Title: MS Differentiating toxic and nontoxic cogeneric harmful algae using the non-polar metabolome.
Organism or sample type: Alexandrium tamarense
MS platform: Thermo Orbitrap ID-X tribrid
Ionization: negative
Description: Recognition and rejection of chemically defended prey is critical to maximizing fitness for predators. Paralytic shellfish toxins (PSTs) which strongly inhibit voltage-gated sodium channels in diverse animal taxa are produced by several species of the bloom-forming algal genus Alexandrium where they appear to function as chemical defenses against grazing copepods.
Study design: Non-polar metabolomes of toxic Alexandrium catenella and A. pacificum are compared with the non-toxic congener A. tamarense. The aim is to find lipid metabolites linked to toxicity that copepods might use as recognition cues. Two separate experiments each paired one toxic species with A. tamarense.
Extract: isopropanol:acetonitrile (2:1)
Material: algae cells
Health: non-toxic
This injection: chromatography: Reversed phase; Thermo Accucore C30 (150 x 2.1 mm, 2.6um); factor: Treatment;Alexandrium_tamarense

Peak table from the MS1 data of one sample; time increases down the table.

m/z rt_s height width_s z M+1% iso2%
696.540 345 1.9e5 6 1 35 -
976.512 345 1.6e5 6 1 49 -
1066.542 345 9.9e4 6 1 96 -
618.523 345 9.8e4 5 - - -
1896.083 345 9.4e4 5 1 160 -
895.504 346 1.9e5 6 - - -
1095.523 346 1.6e5 5 1 82 -
1115.540 346 1.2e5 7 1 78 -
1080.557 346 1.2e5 5 1 95 48
937.534 346 1.0e5 5 - - -
1115.510 346 8.6e4 3 - - -
1083.534 346 8.2e4 7 1 84 -
1231.718 346 7.6e4 6 - - -
1041.499 346 7.1e4 7 - - -
628.552 347 2.9e5 6 1 44 -
173.435 347 1.5e5 6 - - -
1007.485 347 1.3e5 4 1 94 -
1038.546 347 1.2e5 3 - - -
691.501 347 1.1e5 5 - - -
1319.915 347 9.2e4 4 1 85 -
1147.546 347 8.4e4 6 - - -
1042.501 347 8.1e4 7 - - -
1568.098 347 7.7e4 3 - - -
1990.070 347 7.7e4 4 1 156 -
1000.529 347 2.3e5 6 1 81 -
742.530 347 2.0e5 5 - - -
1179.553 347 1.3e5 6 1 51 -
938.537 347 1.1e5 3 - - -
1232.720 347 1.1e5 7 - - -
200.859 347 9.9e4 9 - - -
1057.505 347 9.8e4 4 - - -
1672.915 347 9.4e4 4 1 94 -
306.999 347 9.1e4 3 - - -
629.024 347 7.3e4 43 - - -
452.998 347 7.2e4 8 - - -
1133.531 348 1.1e5 6 1 86 -
1197.543 348 9.0e4 6 - - -
1237.641 348 8.3e4 3 - - -
1119.515 348 3.2e5 7 1 110 31
969.524 348 1.7e5 7 - - -
1187.502 348 1.2e5 7 1 86 -
1549.084 349 3.5e5 4 1 109 73
988.710 349 9.8e4 4 1 65 -
722.524 349 7.8e4 3 - - -
1906.050 350 1.1e5 4 1 137 -
435.007 350 8.6e4 22 - - -
1035.497 350 8.4e4 5 1 59 -
312.992 350 7.2e4 21 - - -
627.531 350 1.6e5 4 - - -
989.490 350 9.3e4 5 - - -
748.503 351 1.4e5 6 - - -
385.010 351 8.1e4 30 - - -
220.984 351 6.9e4 29 - - -
775.621 352 9.5e4 5 - - -
415.021 352 9.2e4 3 - - -
593.082 352 8.8e4 12 - - -
825.604 352 7.7e4 10 - - -
315.007 352 7.6e4 22 - - -
247.000 352 7.2e4 21 - - -
1009.555 352 2.4e5 4 1 73 -
1258.006 352 2.0e5 3 1 59 33
373.010 352 2.0e5 23 - - -
1958.075 352 1.5e5 4 1 102 82
987.561 352 1.4e5 3 - - -
608.526 352 1.2e5 4 - - -
633.035 352 8.3e4 19 - - -
954.532 352 8.3e4 7 - - -
401.005 352 8.0e4 7 - - -
417.017 352 7.8e4 27 - - -
1576.049 353 9.5e4 3 - - -
1662.873 353 9.4e4 4 1 154 102
1086.518 353 2.5e5 6 1 81 -
981.524 353 1.4e5 4 - - -
449.023 353 8.7e4 57 - - -
1041.581 353 6.9e4 3 1 68 -
159.975 354 3.7e5 7 - - -
680.515 354 3.1e5 5 - - -
969.524 354 2.1e5 6 1 83 -
953.529 354 1.2e5 7 - - -
1008.502 354 1.1e5 5 1 88 61
1957.070 354 1.0e5 4 - - -
1154.506 354 1.0e5 3 1 54 -
351.008 354 9.2e4 4 - - -
170.833 354 7.5e4 6 - - -
248.961 354 2.5e5 11 - - -
1123.710 354 1.4e5 3 1 78 -
316.948 354 9.8e4 10 - - -
397.889 354 9.8e4 7 - - -
384.935 354 9.0e4 5 - - -
952.516 354 7.7e4 4 - - -
156.981 355 1.5e5 7 - - -
452.923 355 9.2e4 8 - - -
213.015 355 7.6e4 8 - - -
1002.536 355 1.5e5 4 1 83 -
672.870 355 1.3e5 3 2 79 -
699.568 355 1.2e5 4 1 50 -
817.580 355 9.1e4 7 - - -
1368.731 357 3.2e5 4 1 79 34
883.523 357 2.9e5 4 1 66 19
1382.750 357 1.3e5 4 1 96 34
1069.613 357 9.5e4 4 1 77 -
473.005 357 9.4e4 26 - - -
418.996 357 7.6e4 43 - - -
687.568 357 1.2e5 5 1 44 -
1404.732 357 7.1e4 5 1 80 -
303.007 358 7.6e4 38 - - -
1027.566 358 2.8e5 5 1 81 30
1097.698 358 1.3e5 5 1 61 23
1013.576 358 8.9e4 9 - - -
1109.773 359 9.0e4 5 1 79 -
332.998 359 8.7e4 17 - - -
977.490 359 1.9e5 6 1 71 25
583.038 359 9.1e4 22 - - -
351.008 359 7.6e4 8 - - -
1252.777 360 1.1e5 6 1 60 -
1145.731 360 1.7e5 5 1 98 33
809.609 360 1.1e5 7 1 44 -
1265.983 362 1.1e5 52 - - -
1946.154 362 1.7e5 3 1 137 -
1109.554 363 3.8e5 4 1 86 36
323.013 363 1.4e5 22 - - -
1131.551 363 9.8e4 5 1 78 -
501.036 363 9.5e4 18 - - -
1191.739 363 8.8e4 6 1 78 -
212.911 363 1.4e5 9 - - -
986.541 363 1.2e5 4 - - -
987.544 363 1.2e5 4 - - -
353.004 363 8.8e4 23 - - -
619.019 363 8.6e4 19 - - -
565.047 363 7.8e4 21 - - -
1442.900 363 7.5e4 3 - - -
615.044 363 7.2e4 17 - - -
348.992 363 7.2e4 17 - - -
337.029 364 9.1e4 20 - - -
483.009 364 8.8e4 15 - - -
401.005 364 8.7e4 7 - - -
465.018 364 8.6e4 24 - - -
244.986 364 8.4e4 38 - - -
194.989 364 8.0e4 27 - - -
305.023 364 7.6e4 21 - - -
356.998 364 7.6e4 14 - - -
523.002 364 7.3e4 13 - - -
543.047 364 7.1e4 17 - - -
351.008 364 8.6e4 2 - - -
719.594 365 1.5e5 4 1 45 -
273.017 365 8.9e4 23 - - -
368.999 365 8.6e4 10 - - -
533.043 365 7.9e4 48 - - -
749.499 365 9.8e4 5 - - -
299.099 366 2.3e5 14 - - -
369.035 366 7.0e4 21 - - -
345.104 367 1.2e5 15 - - -
204.989 367 1.0e5 45 - - -
762.548 367 2.0e5 4 1 64 -
997.581 367 1.9e5 2 - - -
706.541 367 1.5e5 3 - - -
1563.136 367 8.6e4 5 1 147 86
638.553 368 3.0e5 3 1 42 49
744.557 368 1.8e5 3 1 43 -
712.551 368 1.8e5 3 - - -
826.560 368 1.2e5 4 - - -
808.570 368 1.2e5 3 1 44 -
681.512 368 1.2e5 5 1 67 -
667.563 368 1.1e5 2 - - -
794.554 368 8.6e4 3 - - -
883.667 368 7.9e4 3 - - -
860.735 368 7.8e4 3 - - -
776.563 368 7.7e4 2 - - -
447.027 368 7.5e4 8 - - -
637.557 368 7.4e4 4 - - -
751.535 368 7.2e4 3 - - -
724.540 368 3.5e5 4 1 36 -
1170.089 368 2.4e5 3 1 83 -
752.531 368 2.4e5 4 1 51 -
712.483 368 1.2e5 3 - - -
730.541 368 1.1e5 4 - - -
218.989 368 9.8e4 15 - - -
566.551 369 2.5e5 4 1 35 -
1365.976 369 2.1e5 140 - - -
1215.534 369 9.5e4 8 - - -
268.986 369 9.3e4 17 - - -
566.543 369 1.3e5 3 - - -
683.032 369 7.9e4 25 - - -
1018.512 370 2.6e5 4 1 88 -
1063.564 370 1.8e5 5 - - -
1162.565 370 1.3e5 8 - - -
1112.568 370 1.2e5 9 - - -
1533.121 370 1.0e5 4 - - -
1244.567 370 7.1e4 3 - - -
1260.752 370 1.2e5 7 - - -
1160.502 370 1.2e5 7 - - -
1010.560 370 1.1e5 7 - - -
1986.154 370 9.5e4 4 - - -
1094.573 370 8.5e4 2 - - -
1962.151 371 3.8e5 4 1 151 -
818.592 371 3.3e5 6 1 59 -
1176.581 371 1.2e5 5 - - -
1109.555 371 9.2e4 6 - - -
1066.578 371 8.8e4 6 - - -
1121.699 371 8.7e4 4 - - -
865.478 371 8.1e4 6 - - -
430.996 371 7.6e4 10 - - -
1535.131 371 7.4e4 4 - - -
1004.543 372 2.2e5 7 1 28 -
1576.132 372 2.2e5 5 1 106 -
1144.575 372 1.4e5 8 - - -
996.545 372 1.2e5 2 - - -
200.859 372 1.2e5 5 - - -
366.999 372 7.5e4 5 - - -
597.017 372 7.1e4 18 - - -
1953.148 372 3.9e5 4 1 61 40
1028.560 372 3.0e5 6 - - -
1952.146 372 1.9e5 6 - - -
998.586 372 1.8e5 4 1 50 -
173.435 372 1.3e5 4 - - -
1030.566 372 9.2e4 4 - - -
697.879 372 9.1e4 5 2 80 -
230.986 372 7.4e4 16 - - -
1097.731 373 2.4e5 5 - - -
1111.497 373 2.1e5 4 1 63 -
1966.159 373 2.0e5 5 1 49 -
1085.536 373 1.6e5 5 1 82 -
1055.561 373 1.4e5 4 1 82 -
1002.475 373 1.4e5 5 - - -
1225.575 373 1.3e5 6 1 84 -
1020.788 373 1.2e5 5 - - -
696.578 373 1.0e5 4 - - -
531.027 373 1.0e5 7 - - -
1003.465 373 9.5e4 6 - - -
1067.581 373 8.1e4 6 - - -
1161.504 373 8.0e4 4 - - -
994.124 373 7.7e4 4 - - -
1143.541 373 7.2e4 5 - - -
1147.546 373 4.1e5 8 1 89 -
173.436 373 2.6e5 7 - - -
1123.554 373 1.9e5 6 1 89 -
1265.672 373 1.7e5 7 1 77 -
1578.139 373 1.6e5 6 - - -
1259.749 373 1.4e5 8 - - -
1207.584 373 1.3e5 6 1 77 -
1143.571 373 1.3e5 9 - - -
1099.551 373 1.1e5 5 1 68 -
1021.804 373 9.6e4 5 - - -
1029.563 374 2.2e5 6 - - -
933.683 374 1.9e5 6 1 58 -
1161.562 374 1.7e5 7 - - -
1069.531 374 1.1e5 7 1 99 -
1141.530 374 1.1e5 6 - - -
1257.582 374 7.4e4 7 - - -
513.020 374 7.2e4 5 - - -
1266.793 374 3.2e5 5 1 103 31
1098.734 374 1.7e5 4 - - -
927.550 374 1.7e5 4 1 64 -
1418.747 374 1.2e5 2 1 131 -
1848.082 375 2.8e5 3 1 141 -
1175.578 375 1.7e5 7 - - -
1321.330 375 1.1e5 4 1 112 -
1903.093 375 9.1e4 2 1 94 -
949.495 375 1.8e5 4 1 92 -
1108.588 375 1.1e5 8 - - -
519.027 375 9.5e4 10 - - -
180.989 375 8.8e4 26 - - -
401.005 375 7.8e4 4 - - -
551.033 375 7.5e4 11 - - -
1047.682 376 2.6e5 4 1 64 -
1322.750 376 9.1e4 4 - - -
695.547 376 1.3e5 6 1 40 -
194.989 376 7.6e4 5 - - -
445.012 376 7.0e4 3 - - -
692.340 377 1.6e5 4 1 40 -
1973.061 377 8.8e4 7 1 78 -
244.986 377 7.9e4 32 - - -
996.677 378 2.3e5 5 1 70 30
1970.057 378 7.8e4 8 1 108 -
383.014 378 7.6e4 10 - - -
1954.063 378 3.1e5 8 1 134 -
1007.484 378 1.7e5 5 - - -
1025.467 378 1.2e5 4 1 92 -
1827.005 378 7.9e4 3 - - -
401.005 378 7.7e4 6 - - -
318.982 378 7.6e4 37 - - -
1825.005 378 7.2e4 4 - - -
992.487 379 2.2e5 4 1 51 -
1117.463 379 1.9e5 4 1 103 47
397.889 379 7.1e4 9 - - -
1945.978 379 2.7e5 3 1 156 -
977.462 379 2.4e5 4 1 77 65
827.514 379 1.3e5 4 1 54 -
1123.466 379 1.3e5 4 1 73 47
1093.455 379 7.0e4 3 1 71 -
757.543 380 2.3e5 6 1 61 -
683.033 380 7.2e4 11 - - -
756.547 380 6.9e4 4 - - -
1123.714 381 2.8e5 4 1 65 25
391.001 381 1.2e5 13 - - -
452.998 381 8.1e4 10 - - -
995.576 381 2.9e5 4 1 69 22
825.531 381 1.8e5 4 1 59 -
1481.894 381 1.2e5 4 1 84 56
241.011 381 1.2e5 8 - - -
1381.863 382 1.4e5 4 1 60 -
1215.734 383 1.3e5 3 1 65 -
1031.439 384 2.1e5 6 - - -
1033.438 384 1.9e5 7 1 95 -
1348.766 384 2.3e5 4 1 82 37
1123.554 384 1.7e5 4 1 75 -
1143.572 384 1.3e5 4 - - -
1161.562 384 1.1e5 4 1 73 -
1111.566 384 1.0e5 4 1 60 -
481.013 384 7.5e4 52 - - -
1189.594 384 7.1e4 4 - - -
1020.788 384 7.0e4 4 - - -
1147.546 385 3.2e5 5 1 71 26
1071.715 385 1.6e5 4 1 68 -
1259.749 385 1.5e5 6 1 79 -
1025.585 385 1.3e5 6 1 64 -
1257.581 385 9.5e4 3 - - -
1142.688 385 8.0e4 8 - - -
1017.773 385 8.0e4 6 - - -
1069.531 385 7.9e4 4 - - -
723.027 385 7.3e4 4 - - -
1028.561 385 4.2e5 4 1 79 25
173.435 385 2.2e5 4 - - -
1085.536 385 1.4e5 4 1 86 -
1108.588 385 1.2e5 4 1 78 -
1066.578 385 8.8e4 4 1 96 -
1094.573 385 8.7e4 3 1 87 -
1225.575 385 8.5e4 4 - - -
1055.560 385 7.5e4 5 1 75 -
252.991 385 7.2e4 29 - - -
1032.442 386 1.3e5 6 - - -
1115.818 386 9.9e4 3 - - -
159.975 386 9.8e4 6 - - -
1144.574 386 8.2e4 4 - - -
1266.674 386 7.8e4 4 - - -
1952.142 386 7.8e4 3 1 127 -
1207.583 386 7.6e4 4 - - -
1316.809 386 2.7e5 4 1 76 37
1361.962 386 2.3e5 3 1 97 41
1407.879 386 2.3e5 3 1 92 44
815.626 386 1.4e5 3 1 48 -
1578.080 386 1.3e5 3 1 97 110
1141.685 386 1.1e5 5 - - -
1099.550 386 9.0e4 4 - - -
833.652 386 8.0e4 4 - - -
264.991 386 7.4e4 14 - - -
724.503 387 2.6e5 3 - - -
1307.847 388 3.3e5 4 1 69 35
719.532 388 2.5e5 4 1 39 -
1466.974 388 9.0e4 17 - - -
1143.701 388 7.5e4 3 1 62 -
1210.005 388 2.9e5 3 1 80 -
1044.600 388 1.6e5 3 1 99 39
975.682 388 9.3e4 3 - - -
1041.581 388 8.4e4 2 - - -
705.510 388 7.5e4 3 - - -
1236.021 389 3.8e5 3 1 73 44
1169.919 389 2.3e5 3 1 71 -
927.468 389 1.9e5 3 1 80 39
1242.793 389 1.4e5 3 1 85 -
1607.097 389 1.3e5 3 - - -
976.685 389 1.2e5 3 - - -
930.469 389 1.0e5 2 - - -
218.989 389 9.2e4 23 - - -
1262.019 389 8.1e4 2 - - -
319.038 389 7.7e4 10 - - -
709.562 389 7.7e4 5 - - -
248.961 389 3.7e5 6 - - -
543.504 389 2.4e5 3 1 36 28
1262.037 389 1.7e5 3 1 95 -
719.583 389 1.5e5 3 1 59 -
750.519 389 1.4e5 4 - - -
174.956 389 1.4e5 21 - - -
990.604 389 9.9e4 4 1 92 -
451.039 389 9.3e4 16 - - -
710.594 389 8.8e4 3 - - -
1288.036 389 8.6e4 2 - - -
711.027 389 8.3e4 12 - - -
316.948 389 7.7e4 6 - - -
180.973 389 7.6e4 7 - - -
521.138 389 7.6e4 8 - - -
262.995 389 7.1e4 6 - - -
293.176 390 3.1e5 13 1 25 -
1062.065 390 2.2e5 3 1 97 -
830.621 390 2.0e5 3 1 59 -
1001.506 390 1.6e5 4 1 57 50
977.640 390 1.3e5 3 1 53 -
1381.862 390 9.5e4 3 1 69 -
755.539 390 8.7e4 2 - - -
351.008 390 8.5e4 8 - - -
397.889 390 7.5e4 5 - - -
743.677 390 7.4e4 3 - - -
809.575 390 2.6e5 4 1 51 -
621.518 390 2.4e5 4 1 40 -
944.614 390 2.2e5 3 1 46 -
667.509 390 2.2e5 4 - - -
875.677 390 1.8e5 4 1 72 -
765.568 390 1.5e5 3 1 42 -
1085.644 390 1.3e5 4 1 85 -
358.994 390 1.3e5 20 - - -
